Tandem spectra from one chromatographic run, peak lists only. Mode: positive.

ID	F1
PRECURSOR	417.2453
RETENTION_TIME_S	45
m/z        Abund
=====================
116.0692   3379
130.0503   949
130.0872   898
130.0998   1141
138.0879   842
143.0771   1079
143.1168   1700
147.1145   763
156.1135   1345
158.0953   1152
159.0847   1294
173.1302   898
175.1188   6128
187.0806   972
187.1428   938
197.1272   2424
200.1366   1436
201.1054   1220
217.1134   944
225.1303   1096
229.1191   1102
237.1348   994
271.1760   2610
282.1101   955
282.1586   972
288.1991   1819
310.1053   774
417.2460   10000
END

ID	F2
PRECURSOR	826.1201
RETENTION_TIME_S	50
m/z        Abund
=====================
188.0703   3198
205.0973   555
622.0289   10000
623.0330   1261
END

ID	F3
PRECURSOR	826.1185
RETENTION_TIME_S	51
m/z        Abund
=====================
188.0699   2952
189.0749   327
205.0975   821
622.0287   10000
623.0331   1409
END

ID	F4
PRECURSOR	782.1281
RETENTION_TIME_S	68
m/z        Abund
=====================
87.0051    307
143.0755   353
144.0813   10000
145.0851   1981
161.1055   1048
622.0314   3186
623.0315   465
END

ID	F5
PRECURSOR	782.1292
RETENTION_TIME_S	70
m/z        Abund
=====================
127.0421   509
144.0820   10000
145.0839   1562
146.0787   1328
159.0636   578
161.1114   584
234.1342   527
258.1272   567
266.1064   676
376.1933   578
450.1720   732
459.6863   515
461.1081   544
462.1590   647
468.2305   544
470.1099   527
474.6701   515
522.9791   721
549.6090   744
556.9357   693
567.0772   573
584.6909   521
607.9984   521
622.0313   2284
623.0387   916
694.1807   532
697.2162   573
747.7914   538
END

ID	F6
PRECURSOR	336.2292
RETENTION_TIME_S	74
m/z        Abund
=====================
86.0986    336
100.0773   309
107.0489   1724
114.0904   436
149.0594   392
170.0616   329
171.1572   398
172.1140   340
206.1177   10000
207.1217   1255
318.2151   445
321.2089   316
END

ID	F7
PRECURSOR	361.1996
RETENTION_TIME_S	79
m/z        Abund
=====================
96.0851    873
107.0523   917
129.0742   560
129.1022   961
135.0767   593
142.0852   604
144.0691   665
150.0948   648
152.1049   994
166.1210   945
168.1364   560
171.1005   637
183.1880   566
186.1111   1989
200.1282   10000
201.1314   879
210.1093   956
217.1252   560
218.1399   862
227.0268   934
233.0882   648
245.0329   961
263.1719   560
303.1017   643
307.1654   1824
309.1790   1126
310.1854   868
346.1125   632
END

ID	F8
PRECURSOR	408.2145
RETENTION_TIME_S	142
m/z        Abund
=====================
86.0973    852
108.0441   466
110.0715   600
120.0808   10000
130.0488   569
140.0679   552
147.0844   656
164.1089   587
166.1138   493
166.9877   521
183.0744   479
183.1088   504
196.1325   528
200.1340   679
210.1067   500
212.1262   1901
213.1348   645
230.1410   3130
231.1410   1142
233.1653   1004
267.0634   566
277.1347   531
282.1777   628
294.1543   676
295.1269   1956
316.1479   580
323.1964   2800
353.2058   517
END

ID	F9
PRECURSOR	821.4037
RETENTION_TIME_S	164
m/z        Abund
=====================
127.0390   461
136.0754   897
173.1287   822
201.1242   3862
202.1262   847
213.1221   715
229.1222   1154
233.1281   2854
261.1233   4019
262.1270   546
269.1597   530
279.1034   690
296.1221   4133
297.1238   627
300.1992   1475
326.1695   515
356.1852   449
376.1490   646
393.1758   10000
394.1782   2336
429.2340   1851
504.2087   602
506.2247   499
522.2158   1772
562.1943   515
621.2870   524
622.2869   505
821.3999   3250
END

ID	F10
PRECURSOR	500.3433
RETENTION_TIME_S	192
m/z        Abund
=====================
86.1002    631
114.0888   370
126.0546   422
128.0682   593
128.1061   415
129.1063   464
136.0716   534
143.1176   439
159.0896   501
171.1487   451
173.1266   510
177.0543   479
178.1069   360
185.0966   448
185.1635   7593
186.1693   858
187.1440   558
189.1228   1470
197.1246   678
199.1120   455
199.1474   604
201.1224   641
206.1165   413
213.1588   10000
214.1597   882
215.1365   619
252.0980   386
312.2257   1807
END

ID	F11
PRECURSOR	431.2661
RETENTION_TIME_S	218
m/z        Abund
=====================
86.0985    1617
107.0506   1052
118.0826   1210
123.1155   895
130.0660   1689
135.0744   931
146.0577   1152
151.0457   1174
158.0642   909
180.0955   1547
185.1300   1016
188.0696   10000
189.0635   1395
194.0907   945
195.0689   1152
199.1772   3035
201.1343   1317
205.0962   3193
216.1338   938
217.1014   1174
229.0933   1095
232.1107   1360
272.1466   916
318.1046   988
318.1740   1145
339.0857   1016
348.2357   931
431.2628   1088
END

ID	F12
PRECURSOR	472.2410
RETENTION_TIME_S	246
m/z        Abund
=====================
105.0681   308
143.0889   373
168.0625   942
180.1025   4319
181.1051   1135
182.0961   849
183.1018   10000
184.1059   1274
229.1329   312
291.1775   333
303.1672   630
326.1819   366
347.1608   1120
348.1580   610
END

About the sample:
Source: Mus musculus
MS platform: impact
Method: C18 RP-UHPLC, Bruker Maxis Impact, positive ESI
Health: healthy
Extract: methanol-water (1:1)
Material: caecum tissue
Dataset: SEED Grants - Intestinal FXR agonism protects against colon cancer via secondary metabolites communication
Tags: SEED Grants, Mouse, GNPS, Metabolomics
Repository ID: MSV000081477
